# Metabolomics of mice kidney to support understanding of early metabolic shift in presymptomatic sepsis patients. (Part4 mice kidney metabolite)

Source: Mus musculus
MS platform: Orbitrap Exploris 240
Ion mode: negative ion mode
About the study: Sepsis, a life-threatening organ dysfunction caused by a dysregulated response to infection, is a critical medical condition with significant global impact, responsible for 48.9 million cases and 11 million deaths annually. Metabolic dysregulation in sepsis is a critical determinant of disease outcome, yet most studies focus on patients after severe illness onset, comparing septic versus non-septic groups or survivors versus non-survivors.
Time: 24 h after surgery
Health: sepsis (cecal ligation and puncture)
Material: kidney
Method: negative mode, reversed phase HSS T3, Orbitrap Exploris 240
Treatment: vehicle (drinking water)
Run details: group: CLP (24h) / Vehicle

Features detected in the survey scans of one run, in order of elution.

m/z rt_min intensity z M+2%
298.984 5.51 8.3e4 - -
480.145 5.51 7.8e4 - -
457.146 5.51 6.9e4 - -
359.055 5.52 5.1e5 - -
461.220 5.52 5.0e5 1 -
475.983 5.52 4.9e5 1 7
434.139 5.52 4.6e5 - -
414.212 5.52 4.2e5 - -
435.147 5.52 3.7e5 - -
400.179 5.52 3.5e5 - -
273.055 5.52 3.2e5 - -
154.089 5.52 2.4e5 - -
255.045 5.52 2.4e5 - -
442.173 5.52 2.4e5 1 -
447.177 5.52 2.2e5 - -
394.162 5.52 2.1e5 - -
513.163 5.52 2.0e5 - -
685.285 5.52 1.6e5 - -
326.060 5.52 1.5e5 - -
512.156 5.52 1.5e5 - -
240.109 5.52 1.5e5 - -
603.107 5.52 1.4e5 - -
161.046 5.52 1.4e5 - -
129.019 5.52 1.4e5 - -
288.156 5.52 1.3e5 - -
360.177 5.52 1.3e5 - -
436.135 5.52 1.3e5 - -
488.178 5.52 1.2e5 - -
486.179 5.52 1.1e5 - -
302.079 5.52 9.8e4 - -
230.103 5.52 9.5e4 - -
307.986 5.52 8.8e4 - -
203.082 5.52 8.3e4 - -
85.030 5.52 8.0e4 - -
330.167 5.52 6.7e4 - -
297.995 5.53 4.0e5 1 58
304.079 5.53 4.0e5 - -
357.226 5.53 2.5e5 - -
386.005 5.53 2.3e5 - -
171.116 5.53 2.1e5 - -
297.122 5.53 1.8e5 - -
375.139 5.53 1.5e5 - -
375.977 5.53 1.4e5 - -
261.146 5.53 1.3e5 - -
261.007 5.53 1.1e5 - -
405.073 5.53 8.9e4 - -
357.214 5.53 8.8e4 - -
316.038 5.53 7.3e4 - -
463.983 5.53 7.1e4 - -
316.188 5.54 2.0e5 1 -
310.118 5.54 1.3e5 - -
388.173 5.54 1.1e5 - -
717.406 5.54 7.5e4 - -
388.134 5.54 7.4e4 - -
320.173 5.56 4.6e5 - -
233.013 5.56 2.4e5 - -
332.172 5.56 2.4e5 - -
274.141 5.56 2.1e5 - -
453.170 5.56 1.9e5 - -
426.090 5.56 1.7e5 - -
324.133 5.56 1.7e5 - -
392.128 5.56 1.6e5 - -
427.096 5.56 1.4e5 - -
505.079 5.56 1.2e5 - -
567.254 5.56 1.1e5 - -
362.139 5.56 9.7e4 - -
189.077 5.56 9.6e4 - -
434.123 5.56 8.5e4 - -
504.105 5.56 7.2e4 - -
402.149 5.56 7.1e4 - -
479.247 5.57 4.7e5 - -
366.131 5.57 4.1e5 - -
462.257 5.57 4.0e5 - -
416.252 5.57 3.9e5 - -
720.270 5.57 3.7e5 - -
488.200 5.57 3.2e5 1 -
371.266 5.57 2.8e5 - -
555.192 5.57 2.6e5 - -
530.244 5.57 2.5e5 - -
348.120 5.57 2.1e5 - -
117.056 5.57 1.7e5 - -
143.952 5.57 1.5e5 - -
175.942 5.57 1.3e5 - -
213.124 5.57 1.2e5 - -
323.011 5.57 9.8e4 - -
186.934 5.57 9.7e4 - -
365.159 5.57 8.9e4 - -
377.989 5.57 8.7e4 - -
191.020 5.57 8.6e4 - -
387.224 5.57 8.1e4 - -
421.927 5.57 7.8e4 - -
141.936 5.57 7.2e4 - -
301.152 5.57 7.1e4 - -
575.006 5.57 7.0e4 - -
384.078 5.58 4.7e5 1 -
418.039 5.58 4.3e5 - -
373.209 5.58 4.1e5 - -
564.194 5.58 4.0e5 1 -
583.118 5.58 3.7e5 1 33
232.931 5.58 3.6e5 1 -
381.155 5.58 3.1e5 - -
188.942 5.58 3.0e5 1 -
497.063 5.58 2.7e5 1 -
661.134 5.58 2.5e5 1 -
302.172 5.58 2.5e5 - -
569.147 5.58 2.5e5 - -
615.153 5.58 2.4e5 - -
426.072 5.58 2.3e5 - -
587.007 5.58 2.3e5 1 -
431.076 5.58 2.3e5 - -
421.044 5.58 2.2e5 - -
157.931 5.58 1.9e5 - -
345.178 5.58 1.9e5 - -
470.079 5.58 1.8e5 - -
459.171 5.58 1.8e5 - -
210.026 5.58 1.7e5 - -
318.010 5.58 1.6e5 - -
312.951 5.58 1.6e5 - -
229.937 5.58 1.5e5 - -
299.919 5.58 1.3e5 - -
395.170 5.58 1.3e5 - -
202.072 5.58 1.2e5 - -
427.078 5.58 1.1e5 - -
472.077 5.58 1.1e5 - -
294.030 5.58 1.1e5 - -
315.167 5.58 9.9e4 - -
299.936 5.58 9.8e4 - -
297.939 5.58 9.3e4 - -
184.062 5.58 9.2e4 - -
74.025 5.58 9.0e4 - -
383.151 5.58 9.0e4 - -
399.114 5.58 8.7e4 - -
610.138 5.58 8.6e4 - -
189.940 5.58 8.1e4 - -
253.968 5.58 7.9e4 - -
473.187 5.58 7.0e4 - -
316.963 5.58 7.0e4 - -
442.054 5.58 6.8e4 - -
437.084 5.58 6.8e4 - -
630.182 5.59 4.2e5 1 -
265.004 5.59 3.9e5 - -
467.933 5.59 3.6e5 1 10
244.130 5.59 3.2e5 - -
501.080 5.59 2.0e5 - -
361.105 5.59 1.7e5 - -
175.061 5.59 1.6e5 - -
408.176 5.59 1.5e5 1 -
254.976 5.59 1.2e5 - -
359.194 5.59 1.2e5 - -
367.961 5.59 1.0e5 - -
420.035 5.59 1.0e5 - -
322.979 5.59 9.6e4 - -
450.073 5.59 9.1e4 - -
374.049 5.59 9.0e4 - -
441.046 5.59 7.7e4 - -
542.061 5.60 3.2e5 1 -
392.035 5.60 3.2e5 - -
496.055 5.60 1.7e5 - -
204.981 5.60 1.6e5 - -
355.000 5.60 9.5e4 - -
455.933 5.60 8.0e4 - -
359.230 5.60 7.0e4 - -
382.006 5.61 2.4e5 1 33
298.965 5.61 2.1e5 - -
521.286 5.61 1.9e5 1 -
376.981 5.61 1.6e5 - -
288.937 5.61 1.4e5 - -
371.977 5.61 1.2e5 - -
466.242 5.61 1.1e5 - -
143.935 5.61 1.0e5 - -
485.309 5.61 1.0e5 - -
415.232 5.61 9.8e4 - -
548.305 5.61 9.7e4 - -
400.170 5.61 9.2e4 - -
373.974 5.61 8.1e4 - -
290.934 5.61 8.0e4 - -
300.963 5.61 7.2e4 - -
188.986 5.61 7.2e4 - -
324.914 5.61 7.2e4 - -
321.972 5.61 6.9e4 - -
630.866 5.61 6.6e4 - -
125.873 5.62 3.9e5 - -
215.868 5.62 3.7e5 - -
258.146 5.62 3.1e5 - -
286.177 5.62 2.9e5 1 -
127.870 5.62 2.6e5 - -
137.899 5.62 2.6e5 - -
207.931 5.62 2.0e5 - -
452.192 5.62 1.5e5 - -
197.902 5.62 1.1e5 - -
317.045 5.62 1.1e5 - -
216.981 5.62 8.7e4 - -
123.902 5.62 8.5e4 - -
479.211 5.62 7.8e4 - -
257.914 5.62 7.1e4 - -
217.866 5.63 2.5e5 - -
227.894 5.63 2.3e5 - -
233.012 5.63 1.6e5 - -
211.918 5.63 1.6e5 - -
239.903 5.63 1.5e5 - -
128.878 5.63 1.4e5 - -
316.152 5.63 1.3e5 - -
205.840 5.63 1.1e5 - -
207.837 5.63 1.1e5 - -
304.097 5.63 9.0e4 - -
256.955 5.63 8.5e4 - -
168.836 5.63 7.4e4 - -
102.949 5.64 3.1e5 - -
332.183 5.64 1.9e5 - -
170.871 5.64 1.7e5 - -
346.047 5.64 1.6e5 - -
336.018 5.64 1.4e5 - -
325.990 5.64 1.1e5 - -
170.833 5.64 9.5e4 - -
327.986 5.64 7.7e4 - -
354.144 5.66 5.1e5 1 32
432.160 5.66 4.9e5 1 -
162.839 5.66 4.1e5 1 -
126.881 5.66 2.0e5 - -
381.163 5.66 1.7e5 - -
288.156 5.66 1.2e5 - -
330.167 5.66 1.1e5 - -
318.167 5.66 1.0e5 - -
274.141 5.66 9.4e4 - -
442.032 5.66 7.9e4 - -
414.028 5.67 1.2e5 - -
267.073 5.67 7.5e4 - -
317.126 5.68 1.8e5 - -
424.057 5.68 1.8e5 - -
332.172 5.68 1.5e5 - -
344.182 5.68 1.4e5 - -
459.221 5.68 1.4e5 - -
407.193 5.68 1.3e5 - -
393.128 5.68 1.3e5 - -
404.000 5.68 1.0e5 - -
379.060 5.68 8.1e4 - -
405.996 5.68 7.1e4 - -
306.008 5.69 3.5e5 - -
230.103 5.69 3.1e5 1 -
316.036 5.69 2.8e5 - -
331.112 5.69 2.6e5 - -
341.984 5.69 2.0e5 1 58
308.005 5.69 9.9e4 - -
360.177 5.69 9.2e4 - -
272.162 5.69 8.6e4 - -
399.272 5.69 7.4e4 - -
438.184 5.70 3.4e5 - -
375.188 5.70 3.3e5 - -
444.210 5.70 2.4e5 - -
748.437 5.70 7.0e4 - -
307.015 5.70 6.7e4 - -
244.083 5.71 1.1e5 - -
231.135 5.72 4.1e5 - -
332.183 5.72 2.7e5 1 -
441.176 5.72 1.8e5 - -
430.181 5.72 1.5e5 - -
164.836 5.72 1.5e5 - -
519.192 5.72 1.3e5 - -
248.887 5.72 7.1e4 - -
125.873 5.73 3.3e5 - -
229.874 5.73 1.8e5 - -
346.162 5.73 1.6e5 1 -
208.065 5.73 1.3e5 - -
172.868 5.73 1.3e5 - -
373.209 5.73 9.6e4 - -
569.342 5.73 8.2e4 - -
160.842 5.75 4.1e5 1 -
217.018 5.75 3.0e5 - -
183.848 5.75 1.5e5 - -
389.053 5.75 1.0e5 - -
187.861 5.75 1.0e5 - -
185.845 5.75 9.8e4 - -
358.123 5.75 9.7e4 - -
221.842 5.75 8.8e4 - -
379.024 5.75 8.7e4 - -
368.995 5.75 8.4e4 - -
338.136 5.75 7.0e4 - -
255.900 5.75 6.7e4 - -
87.045 5.75 6.7e4 - -
371.266 5.76 2.6e5 1 -
712.473 5.76 1.7e5 1 -
188.093 5.76 1.7e5 - -
757.364 5.76 1.5e5 1 -
219.845 5.76 1.4e5 - -
385.162 5.76 1.2e5 - -
167.928 5.76 8.4e4 - -
238.858 5.76 8.2e4 - -
881.513 5.76 8.0e4 2 -
189.858 5.76 7.4e4 - -
826.930 5.76 6.8e4 - -
380.157 5.77 1.7e5 - -
346.112 5.77 1.2e5 - -
321.007 5.77 8.2e4 - -
232.119 5.78 5.1e5 1 -
279.135 5.78 3.3e5 - -
277.119 5.78 2.7e5 1 -
155.874 5.78 1.7e5 - -
471.294 5.78 1.2e5 - -
302.172 5.78 9.2e4 - -
317.020 5.79 2.8e5 - -
301.026 5.79 2.4e5 - -
477.257 5.79 2.0e5 - -
566.145 5.79 1.8e5 1 -
461.172 5.79 1.7e5 - -
421.209 5.79 1.5e5 - -
290.115 5.79 1.2e5 - -
157.872 5.79 1.2e5 - -
417.953 5.79 1.2e5 - -
304.996 5.79 9.7e4 - -
380.182 5.79 9.7e4 - -
329.998 5.79 9.4e4 - -
370.994 5.79 8.9e4 - -
432.189 5.79 8.0e4 - -
709.236 5.80 5.2e5 - -
308.988 5.80 4.7e5 - -
710.242 5.80 3.9e5 - -
281.099 5.80 3.7e5 1 -
344.965 5.80 3.7e5 - -
272.023 5.80 3.7e5 - -
318.029 5.80 3.4e5 1 -
162.982 5.80 3.2e5 - -
543.108 5.80 3.1e5 1 -
254.080 5.80 3.0e5 - -
286.091 5.80 2.2e5 - -
146.082 5.80 2.1e5 - -
445.200 5.80 2.0e5 - -
313.026 5.80 1.8e5 - -
454.219 5.80 1.6e5 - -
529.106 5.80 1.6e5 - -
244.100 5.80 1.6e5 - -
530.168 5.80 1.6e5 - -
288.067 5.80 1.5e5 - -
528.099 5.80 1.3e5 - -
488.130 5.80 1.2e5 - -
256.077 5.80 1.1e5 - -
219.101 5.80 1.1e5 - -
431.178 5.80 1.0e5 - -
378.945 5.80 1.0e5 - -
194.046 5.80 8.8e4 - -
288.156 5.80 8.8e4 - -
353.967 5.80 8.5e4 - -
386.016 5.80 8.3e4 - -
331.005 5.80 8.2e4 - -
350.172 5.80 7.5e4 - -
358.071 5.80 7.3e4 - -
354.078 5.80 7.1e4 - -
347.970 5.80 6.6e4 - -
507.131 5.81 2.2e5 1 -
366.982 5.81 1.0e5 - -
380.942 5.81 9.2e4 - -
669.790 5.81 8.9e4 - -
402.979 5.81 6.9e4 - -
272.162 5.82 1.0e5 - -
380.031 5.82 1.0e5 - -
348.160 5.82 9.3e4 - -
204.124 5.82 8.7e4 - -
385.008 5.82 8.1e4 - -
370.002 5.82 7.9e4 - -
316.151 5.82 7.1e4 - -
286.177 5.83 3.5e5 1 -
358.198 5.84 4.2e5 1 -
332.031 5.84 2.7e5 - -
322.003 5.84 2.0e5 1 -
313.971 5.84 1.1e5 - -
287.034 5.84 7.5e4 - -
245.114 5.86 2.7e5 - -
366.015 5.86 2.1e5 - -
473.147 5.86 2.1e5 - -
344.183 5.86 1.8e5 - -
549.235 5.86 1.7e5 - -
859.416 5.86 1.6e5 - -
509.123 5.86 1.5e5 - -
355.987 5.86 1.4e5 - -
227.104 5.86 1.3e5 - -
130.087 5.86 1.1e5 - -
162.023 5.86 9.2e4 - -
531.278 5.86 8.6e4 - -
298.141 5.86 8.3e4 - -
290.070 5.86 7.3e4 - -
327.986 5.87 5.2e5 - -
512.213 5.87 4.7e5 1 30
301.049 5.87 4.0e5 - -
300.041 5.87 3.5e5 - -
291.021 5.87 3.2e5 - -
476.237 5.87 2.3e5 - -
326.997 5.87 2.0e5 - -
269.112 5.87 1.9e5 - -
590.229 5.87 1.9e5 - -
542.750 5.87 1.8e5 2 -
290.013 5.87 1.7e5 - -
202.122 5.87 1.6e5 - -
328.994 5.87 1.5e5 - -
342.052 5.87 1.4e5 - -
317.094 5.87 1.3e5 - -
303.050 5.87 1.3e5 - -
157.135 5.87 1.3e5 - -
344.051 5.87 1.3e5 - -
318.149 5.87 1.1e5 - -
293.018 5.87 1.1e5 - -
539.232 5.87 1.1e5 - -
